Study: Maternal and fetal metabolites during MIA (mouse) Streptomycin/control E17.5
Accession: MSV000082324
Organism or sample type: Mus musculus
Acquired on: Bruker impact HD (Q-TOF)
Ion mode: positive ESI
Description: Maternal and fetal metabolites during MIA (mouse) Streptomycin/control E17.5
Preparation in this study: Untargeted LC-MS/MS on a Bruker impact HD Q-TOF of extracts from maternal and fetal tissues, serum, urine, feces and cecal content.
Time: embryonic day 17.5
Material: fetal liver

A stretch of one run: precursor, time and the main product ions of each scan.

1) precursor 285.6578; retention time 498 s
117.9858,"0.43"
148.1154,"1.00"
172.9503,"0.46"
198.9668,"0.43"
240.1005,"0.43"
243.1443,"0.41"
265.0199,"0.39"
273.0054,"0.44"
273.2724,"0.42"
277.1548,"0.85"

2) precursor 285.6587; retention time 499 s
111.1124,"0.35"
124.9950,"0.35"
136.9290,"0.40"
154.9372,"0.57"
162.9440,"0.35"
184.0723,"0.84"
198.1258,"0.41"
210.9695,"0.65"
271.2635,"0.44"
277.1472,"1.00"

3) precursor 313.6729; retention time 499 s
86.0939,"0.14"
104.1066,"0.16"
167.0451,"0.20"
184.0745,"0.28"
216.9703,"0.15"
254.9952,"0.22"
277.1543,"0.77"
288.1664,"0.17"
296.2978,"0.15"
313.6725,"1.00"

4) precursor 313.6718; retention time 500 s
104.1064,"0.55"
118.9249,"0.35"
146.1212,"0.36"
149.0585,"0.86"
184.0749,"0.50"
210.9586,"0.39"
216.9424,"0.37"
268.0002,"0.33"
277.1525,"1.00"
286.1655,"0.54"

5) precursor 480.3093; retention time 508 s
104.1052,"0.62"
107.0844,"0.15"
125.0004,"0.19"
184.0730,"0.62"
339.2900,"0.85"
340.2934,"0.18"
385.2715,"0.14"
462.2888,"0.20"
463.3019,"0.11"
480.3058,"1.00"

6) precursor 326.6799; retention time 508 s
104.1084,"0.34"
112.9934,"0.23"
136.9345,"0.23"
149.0102,"0.24"
180.9585,"0.19"
184.0704,"0.28"
240.1050,"0.53"
260.1292,"0.20"
290.1647,"1.00"
326.6773,"0.60"

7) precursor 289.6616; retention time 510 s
115.0381,"0.78"
136.9304,"0.67"
184.0775,"0.73"
214.9405,"0.80"
247.2383,"1.00"
256.0019,"0.82"
256.0317,"0.84"
265.0724,"0.73"
281.1149,"0.67"
281.1611,"1.00"

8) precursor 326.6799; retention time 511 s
162.9485,"0.14"
184.0731,"0.35"
198.9684,"0.14"
227.2053,"0.10"
228.9794,"0.13"
240.0963,"0.12"
281.1606,"0.32"
290.1630,"1.00"
310.1764,"0.11"
325.1529,"0.10"

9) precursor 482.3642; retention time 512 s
104.1064,"0.37"
140.0688,"0.08"
184.0735,"0.26"
311.2440,"0.08"
313.2766,"0.39"
339.2900,"0.12"
449.2671,"0.08"
480.3075,"0.20"
480.3427,"0.31"
482.3599,"1.00"

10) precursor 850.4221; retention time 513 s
166.0498,"1.00"
196.0587,"0.41"
232.0831,"0.30"
341.3065,"0.57"
604.3254,"0.41"
634.3387,"0.29"
807.9937,"0.24"
814.3979,"0.30"
832.4088,"0.66"
850.4187,"0.92"

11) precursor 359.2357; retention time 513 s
192.0116,"0.16"
198.2241,"0.23"
256.2205,"0.75"
257.2113,"0.23"
257.2257,"0.24"
320.1447,"0.13"
321.1683,"0.15"
342.2047,"0.47"
343.2550,"0.17"
359.2397,"1.00"

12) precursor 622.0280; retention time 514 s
184.0721,"0.07"
266.9269,"0.04"
331.9618,"0.05"
359.9316,"0.04"
455.9843,"0.04"
477.9894,"0.04"
539.9997,"0.05"
578.8174,"0.04"
619.3063,"0.05"
622.0293,"1.00"

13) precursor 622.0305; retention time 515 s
104.1090,"0.03"
248.9180,"0.03"
249.9249,"0.03"
287.9487,"0.04"
331.9581,"0.09"
540.0059,"0.04"
558.0219,"0.04"
619.3643,"0.04"
620.4622,"0.04"
622.0298,"1.00"

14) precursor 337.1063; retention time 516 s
159.1163,"0.09"
169.0679,"0.09"
188.9609,"0.08"
221.0690,"0.14"
226.8703,"0.08"
294.8392,"0.08"
299.1754,"0.12"
327.6827,"0.08"
335.1782,"0.11"
337.1015,"1.00"

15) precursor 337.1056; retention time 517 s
173.1358,"0.09"
211.0919,"0.07"
235.0507,"0.08"
257.8549,"0.14"
262.9998,"0.08"
298.9118,"0.13"
304.1129,"0.07"
319.1381,"0.07"
335.3158,"0.14"
337.1054,"1.00"

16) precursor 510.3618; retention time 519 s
86.0949,"0.09"
104.1062,"0.40"
124.9998,"0.06"
184.0750,"0.89"
270.2846,"0.11"
339.2820,"0.07"
492.3498,"0.08"
508.2754,"0.07"
508.3748,"0.95"
510.3567,"1.00"

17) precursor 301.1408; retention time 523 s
163.0257,"0.08"
175.0381,"0.07"
210.0887,"0.06"
220.0798,"0.06"
222.2842,"0.08"
258.2894,"0.06"
274.1752,"0.06"
282.2542,"0.09"
299.1574,"0.07"
301.1392,"1.00"

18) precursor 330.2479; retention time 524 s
84.0782,"0.07"
87.0238,"0.07"
149.0589,"0.08"
194.1616,"0.08"
226.2534,"0.19"
272.8593,"0.10"
283.1568,"0.07"
284.2377,"0.11"
288.9799,"0.07"
330.2465,"1.00"

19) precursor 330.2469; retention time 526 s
93.0674,"0.07"
106.0865,"0.12"
212.1495,"0.06"
226.2603,"0.13"
227.2549,"0.07"
269.2516,"0.06"
293.0319,"0.06"
313.2437,"0.07"
317.0962,"0.07"
330.2477,"1.00"

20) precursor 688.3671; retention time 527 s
166.0508,"0.49"
196.0616,"0.41"
214.0670,"0.45"
232.0801,"0.37"
341.3083,"1.00"
342.3117,"0.47"
604.3248,"0.40"
652.3447,"0.46"
670.3525,"0.54"
688.3706,"0.88"

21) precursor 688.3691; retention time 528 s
166.0508,"0.77"
196.0591,"0.22"
214.0727,"0.66"
232.0831,"0.38"
341.3060,"1.00"
342.3066,"0.27"
604.3239,"0.50"
653.3519,"0.24"
670.3591,"0.36"
671.3665,"0.32"

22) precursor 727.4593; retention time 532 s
184.0724,"0.16"
189.1214,"0.03"
199.0761,"0.03"
301.1379,"0.03"
570.9681,"0.03"
639.2896,"0.04"
662.3513,"0.03"
724.3470,"0.04"
725.5125,"0.04"
727.4610,"1.00"

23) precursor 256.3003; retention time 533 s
97.1024,"0.06"
111.1227,"0.13"
150.0471,"0.12"
159.0268,"0.07"
167.0648,"0.08"
222.1803,"0.09"
223.0497,"0.17"
227.1078,"0.07"
250.9467,"0.10"
256.3002,"1.00"

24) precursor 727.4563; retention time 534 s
184.0726,"0.04"
199.0931,"0.02"
287.1462,"0.02"
463.2513,"0.03"
524.3633,"0.02"
639.2830,"0.05"
641.3453,"0.02"
724.5217,"0.02"
725.5051,"0.02"
727.4600,"1.00"

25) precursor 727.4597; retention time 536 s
89.0585,"0.01"
199.0956,"0.01"
287.1486,"0.02"
341.3068,"0.01"
375.2010,"0.01"
463.2737,"0.01"
639.2722,"0.01"
641.3552,"0.05"
642.3597,"0.02"
727.4618,"1.00"

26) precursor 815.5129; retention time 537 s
184.0737,"0.05"
287.1462,"0.01"
375.2051,"0.01"
729.4034,"0.01"
730.4007,"0.01"
811.5530,"0.03"
812.5602,"0.03"
812.6138,"0.02"
813.6918,"0.01"
815.5134,"1.00"

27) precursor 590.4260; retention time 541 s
85.1007,"0.05"
89.0591,"0.12"
133.0848,"0.10"
165.0937,"0.08"
177.1120,"0.08"
247.2040,"0.12"
291.2285,"0.17"
573.3978,"0.19"
574.4012,"0.08"
590.4238,"1.00"

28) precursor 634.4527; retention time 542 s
89.0588,"0.23"
121.0655,"0.05"
133.0847,"0.21"
184.0731,"0.07"
247.2062,"0.14"
291.2287,"0.10"
335.2602,"0.08"
553.2935,"0.06"
617.4218,"0.13"
634.4507,"1.00"

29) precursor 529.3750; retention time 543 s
104.1052,"0.23"
133.0845,"0.09"
184.0734,"0.42"
185.0787,"0.19"
186.0779,"0.14"
341.3062,"0.35"
342.3110,"0.09"
526.3779,"1.00"
527.3829,"0.13"
529.3757,"0.24"

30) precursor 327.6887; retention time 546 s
127.9954,"0.09"
184.0711,"0.19"
252.0455,"0.10"
289.1640,"0.11"
291.1752,"0.28"
299.6763,"0.23"
300.1692,"0.10"
310.3140,"0.10"
311.1794,"0.17"
327.6855,"1.00"

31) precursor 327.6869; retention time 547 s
95.0186,"0.15"
118.9190,"0.16"
167.0452,"0.27"
184.0737,"0.22"
254.9931,"0.16"
291.1724,"0.79"
299.6772,"0.40"
300.1780,"0.16"
310.3187,"0.30"
327.6886,"1.00"

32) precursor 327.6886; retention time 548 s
127.1187,"0.28"
176.9902,"0.25"
183.1019,"0.27"
184.0764,"0.30"
187.0191,"0.33"
276.1360,"0.34"
291.1719,"1.00"
296.0600,"0.27"
299.6726,"0.30"
303.0152,"0.37"

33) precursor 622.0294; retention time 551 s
184.0755,"0.06"
283.0112,"0.04"
393.9822,"0.07"
455.9987,"0.04"
540.0022,"0.04"
558.0167,"0.04"
619.3315,"0.04"
619.3533,"0.04"
620.3842,"0.05"
622.0279,"1.00"

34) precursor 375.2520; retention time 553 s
172.9460,"0.05"
183.1155,"0.04"
239.0941,"0.04"
287.0617,"0.05"
329.7076,"0.04"
336.0953,"0.05"
345.6577,"0.06"
354.4174,"0.05"
373.2203,"0.08"
375.2484,"1.00"

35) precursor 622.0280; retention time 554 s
184.0737,"0.22"
226.9744,"0.06"
245.9353,"0.07"
269.9359,"0.06"
311.9584,"0.06"
331.9637,"0.08"
341.2970,"0.06"
539.9990,"0.06"
619.4492,"0.06"
622.0291,"1.00"

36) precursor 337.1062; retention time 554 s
81.0718,"0.09"
131.0014,"0.09"
134.0979,"0.07"
147.9846,"0.08"
153.1479,"0.07"
292.0027,"0.13"
301.1383,"0.11"
312.7828,"0.10"
335.1938,"0.12"
337.1065,"1.00"

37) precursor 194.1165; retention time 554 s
135.0446,"0.27"
137.0581,"0.07"
145.9504,"0.05"
159.1667,"0.05"
161.0313,"0.15"
167.0706,"0.08"
170.9640,"0.13"
175.0320,"0.10"
177.0495,"0.06"
194.1182,"1.00"

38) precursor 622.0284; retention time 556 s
184.0745,"0.12"
245.9362,"0.07"
247.9280,"0.08"
267.1303,"0.06"
289.9427,"0.06"
331.9590,"0.06"
477.9977,"0.08"
493.1343,"0.07"
540.0009,"0.08"
622.0242,"1.00"

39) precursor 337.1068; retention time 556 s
105.0692,"0.10"
137.0587,"0.09"
147.0413,"0.10"
186.1024,"0.11"
300.1777,"0.09"
303.1041,"0.09"
303.1435,"0.12"
314.2959,"0.17"
320.0846,"0.12"
337.1077,"1.00"

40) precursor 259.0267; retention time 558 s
131.0008,"0.50"
150.0145,"0.31"
151.1490,"0.31"
154.9308,"0.35"
184.9879,"1.00"
223.0565,"0.69"
223.9437,"0.32"
238.2948,"0.41"
239.0432,"0.43"
246.9563,"0.47"

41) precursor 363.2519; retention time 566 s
193.2051,"0.12"
211.0464,"0.07"
212.1474,"0.08"
219.1568,"0.06"
233.0205,"0.10"
239.0874,"0.12"
269.0585,"0.06"
321.1511,"0.06"
361.1483,"0.08"
363.2512,"1.00"

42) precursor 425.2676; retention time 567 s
160.0426,"0.05"
184.0729,"0.08"
191.1397,"0.04"
244.9046,"0.04"
293.0399,"0.04"
312.1379,"0.04"
372.1541,"0.04"
381.3555,"0.05"
398.7702,"0.05"
425.2648,"1.00"

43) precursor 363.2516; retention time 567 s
149.0212,"0.12"
153.0194,"0.05"
190.1191,"0.05"
202.9790,"0.05"
208.1962,"0.09"
210.9733,"0.05"
290.9836,"0.07"
308.9839,"0.05"
315.1784,"0.07"
363.2491,"1.00"

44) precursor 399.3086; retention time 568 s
86.0960,"0.11"
124.9996,"0.11"
162.9677,"0.07"
173.0943,"0.07"
208.1152,"0.09"
213.1613,"0.06"
293.2282,"0.07"
337.2012,"0.16"
397.1663,"0.08"
399.3076,"1.00"

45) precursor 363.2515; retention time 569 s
81.0711,"0.07"
172.9459,"0.07"
183.0380,"0.07"
184.0700,"0.08"
190.1322,"0.08"
204.0721,"0.07"
261.1422,"0.10"
344.2492,"0.12"
361.2062,"0.09"
363.2512,"1.00"

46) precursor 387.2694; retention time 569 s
168.1717,"0.10"
226.2550,"0.10"
264.2687,"0.11"
284.2498,"0.21"
285.2747,"0.07"
370.2780,"0.08"
385.2365,"0.09"
385.2951,"0.08"
385.3649,"0.11"
387.2670,"1.00"

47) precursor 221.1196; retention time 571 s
119.0030,"0.11"
145.1323,"0.13"
149.0132,"0.20"
150.0116,"0.12"
155.9361,"0.11"
167.0239,"0.30"
167.1124,"0.12"
183.0287,"0.14"
216.0842,"0.13"
221.1227,"1.00"

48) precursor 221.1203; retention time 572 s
95.0292,"0.09"
131.0009,"0.22"
131.0760,"0.10"
149.0126,"0.24"
163.0485,"0.12"
167.0253,"0.34"
169.0741,"0.10"
185.0355,"0.09"
212.1153,"0.16"
221.1200,"1.00"

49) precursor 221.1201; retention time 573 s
131.0011,"0.31"
143.0514,"0.07"
145.1000,"0.08"
149.0119,"0.51"
157.0540,"0.10"
167.0231,"0.13"
198.1224,"0.07"
209.0987,"0.06"
212.1127,"0.06"
221.1175,"1.00"

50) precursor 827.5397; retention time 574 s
95.0839,"0.03"
184.0735,"0.43"
367.1995,"0.04"
422.7602,"0.03"
423.7603,"0.03"
425.2652,"1.00"
426.2705,"0.27"
427.2830,"0.07"
444.1873,"0.03"
647.4812,"0.04"

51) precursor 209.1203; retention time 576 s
84.9580,"0.16"
112.9919,"0.13"
119.0900,"0.15"
131.0023,"0.38"
143.9969,"0.13"
149.0139,"0.27"
163.1049,"0.18"
167.0262,"0.38"
181.1035,"0.37"
209.1199,"1.00"

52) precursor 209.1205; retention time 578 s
80.0562,"0.09"
81.0647,"0.09"
91.0511,"0.09"
129.9917,"0.10"
131.0023,"0.15"
149.0144,"0.19"
167.0217,"0.32"
181.1079,"0.21"
190.1154,"0.12"
209.1205,"1.00"

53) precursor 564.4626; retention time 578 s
209.0845,"0.04"
209.1208,"0.04"
270.2810,"0.22"
321.2125,"0.07"
337.2056,"0.04"
374.2598,"0.07"
386.2595,"0.21"
386.7575,"0.09"
561.3176,"0.04"
564.4608,"1.00"

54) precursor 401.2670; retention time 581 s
319.1876,"0.02"
331.2283,"0.02"
337.0631,"0.02"
337.1980,"0.02"
355.2178,"0.02"
374.2585,"0.03"
377.3886,"0.02"
399.2395,"0.04"
399.3084,"0.48"
401.2671,"1.00"

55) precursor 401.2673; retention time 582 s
319.1923,"0.03"
331.2286,"0.04"
337.2027,"0.06"
383.2487,"0.04"
398.7633,"0.04"
399.2011,"0.03"
399.2336,"0.03"
399.2654,"0.07"
399.3077,"0.70"
401.2694,"1.00"

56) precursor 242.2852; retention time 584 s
79.0556,"0.05"
97.1018,"0.05"
155.9470,"0.04"
160.0051,"0.06"
186.9929,"0.04"
197.1274,"0.05"
215.1320,"0.06"
221.0422,"0.05"
239.7734,"0.06"
242.2863,"1.00"

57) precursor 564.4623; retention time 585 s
133.1011,"0.02"
184.0730,"0.03"
209.0818,"0.04"
221.1157,"0.03"
265.1477,"0.03"
270.2814,"0.29"
271.2825,"0.06"
321.2086,"0.09"
546.4416,"0.02"
564.4611,"1.00"

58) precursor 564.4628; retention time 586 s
175.1147,"0.04"
193.1239,"0.02"
221.1142,"0.02"
270.2798,"0.34"
271.2835,"0.06"
310.3136,"0.02"
321.2104,"0.08"
322.2125,"0.03"
547.4523,"0.02"
564.4637,"1.00"

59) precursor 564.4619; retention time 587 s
128.0514,"0.02"
184.0735,"0.02"
265.1454,"0.03"
270.2773,"0.24"
271.2843,"0.08"
321.2076,"0.04"
322.2157,"0.02"
377.2597,"0.02"
435.3057,"0.03"
564.4625,"1.00"

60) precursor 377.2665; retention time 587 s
83.0210,"0.07"
159.1164,"0.08"
189.0163,"0.10"
341.1753,"0.09"
353.4309,"0.08"
357.2917,"0.12"
362.1319,"0.08"
375.2070,"0.08"
375.2822,"0.10"
377.2638,"1.00"
